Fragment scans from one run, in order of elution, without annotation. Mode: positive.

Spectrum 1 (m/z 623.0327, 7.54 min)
248.9831 149
264.2687 180
269.9361 217
290.9286 135
329.9768 184
331.9616 145
351.9619 235
393.9731 154
395.9586 172
396.9427 229
414.1308 147
415.9720 158
455.9853 338
457.9886 149
475.9986 174
477.0022 156
477.9963 158
478.9964 135
540.0085 639
541.0070 180
558.0161 219
623.0339 999

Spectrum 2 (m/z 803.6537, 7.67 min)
86.0969 113
125.0011 99
159.0931 116
184.0738 999
185.0756 101
186.0827 99
191.1412 99
194.9831 97
195.0636 132
264.2635 152
284.1519 87
325.2319 85
366.2829 105
368.9738 103
397.7585 116
472.2420 85
559.6595 126
661.5993 158
661.6338 99
662.6581 95
770.4786 95
786.6466 95

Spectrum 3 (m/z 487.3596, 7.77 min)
83.0859 119
86.0988 119
89.0640 136
136.0056 106
164.9301 113
179.0382 119
179.0754 133
184.0762 104
185.0863 110
206.1643 119
249.1499 117
254.7377 111
254.7980 100
297.2575 110
299.0457 106
316.1515 92
319.1913 86
331.2320 98
345.2478 94
360.6706 100
363.2915 111
487.3593 999

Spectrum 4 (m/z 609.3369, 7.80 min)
142.9376 111
161.1308 89
184.0710 89
193.0840 107
205.0472 93
207.8720 73
208.1042 80
229.1606 78
242.2827 82
264.1703 75
265.9795 95
293.2138 93
308.7660 86
365.2002 133
379.1314 107
386.9785 96
434.1196 91
447.3692 82
467.3784 75
469.3875 75
607.4051 89
609.3417 999

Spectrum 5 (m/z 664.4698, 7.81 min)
85.1002 274
131.0012 188
142.9495 229
164.9252 241
184.0791 254
245.9974 237
247.2023 176
254.8300 205
266.2130 192
271.9584 172
288.9609 221
296.3263 188
323.2531 274
341.2266 262
441.3144 209
480.2246 172
495.2538 237
551.3446 184
567.4610 225
584.5255 196
607.3365 192
664.4694 999

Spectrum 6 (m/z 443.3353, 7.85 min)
102.0906 79
123.1215 73
128.9570 87
140.0693 110
159.0005 68
159.0281 81
207.1302 82
223.0747 104
239.2382 86
260.1085 61
271.8369 81
282.2821 59
283.2659 234
284.2682 61
292.2204 76
298.0703 81
313.2177 68
340.3155 74
341.3232 127
342.3177 59
441.4101 73
443.3332 999

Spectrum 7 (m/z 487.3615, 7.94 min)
107.0831 97
123.0862 98
133.0889 109
157.0863 70
161.9618 70
184.0412 70
207.0586 81
227.1307 69
230.0640 75
237.1490 119
243.7885 75
245.1841 109
264.2670 70
266.1349 78
287.0815 67
289.1735 67
325.0028 69
357.4163 102
434.8401 67
471.3313 97
484.4501 77
487.3602 999

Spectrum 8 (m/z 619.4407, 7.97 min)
107.9695 408
113.9980 372
125.9945 390
126.0570 390
129.1015 390
176.1297 408
184.0763 329
236.8370 341
269.1072 335
316.9368 341
329.9600 390
353.9599 463
391.9703 396
411.2759 414
413.9772 384
447.2387 378
477.9921 999
494.0000 335
521.8631 366
540.0040 774
558.0103 560
619.4341 816

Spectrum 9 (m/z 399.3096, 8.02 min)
121.1073 74
125.0058 153
164.9328 138
184.0715 146
195.0667 89
217.1061 90
231.0119 95
250.2526 58
265.2796 96
274.8309 45
286.1158 73
296.2988 82
310.2766 76
339.1696 57
347.2861 57
367.1971 57
397.2359 44
397.2755 47
399.3089 999

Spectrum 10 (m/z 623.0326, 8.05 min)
135.1214 233
207.0271 219
226.0504 265
254.9881 216
264.2717 721
270.9005 226
321.2758 223
326.3048 230
333.9544 296
393.9697 400
398.9886 279
413.9877 352
414.9602 254
415.9736 338
455.9871 529
457.9804 331
475.9899 585
477.9901 540
540.0067 846
542.0066 345
558.0209 929
623.0326 999

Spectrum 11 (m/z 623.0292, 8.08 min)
164.9325 283
168.0079 224
222.8905 240
228.9724 252
266.8875 224
277.2150 224
289.9479 311
291.9432 220
300.1568 275
393.9735 342
396.0279 248
413.9795 326
415.1990 275
422.7834 228
457.9753 267
475.9943 401
477.9920 311
493.9994 224
540.0110 869
541.0265 264
558.0209 240
623.0314 999

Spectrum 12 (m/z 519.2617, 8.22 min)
82.9483 103
93.0683 125
117.9625 134
136.0520 107
159.1159 90
184.0736 127
189.0968 113
199.1776 99
235.1452 86
248.9492 101
270.3118 84
292.2952 82
302.2409 125
307.1068 210
308.1154 421
308.7553 88
385.7357 113
408.1534 84
421.2403 93
436.9818 109
517.3564 86
519.2606 999

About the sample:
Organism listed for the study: Homo sapiens
Instrument: maXis
Preparation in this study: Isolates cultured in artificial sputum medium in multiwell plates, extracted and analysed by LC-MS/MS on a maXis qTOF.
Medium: artificial sputum medium
Material: culture
Project: CF Strains ASM Media
Repository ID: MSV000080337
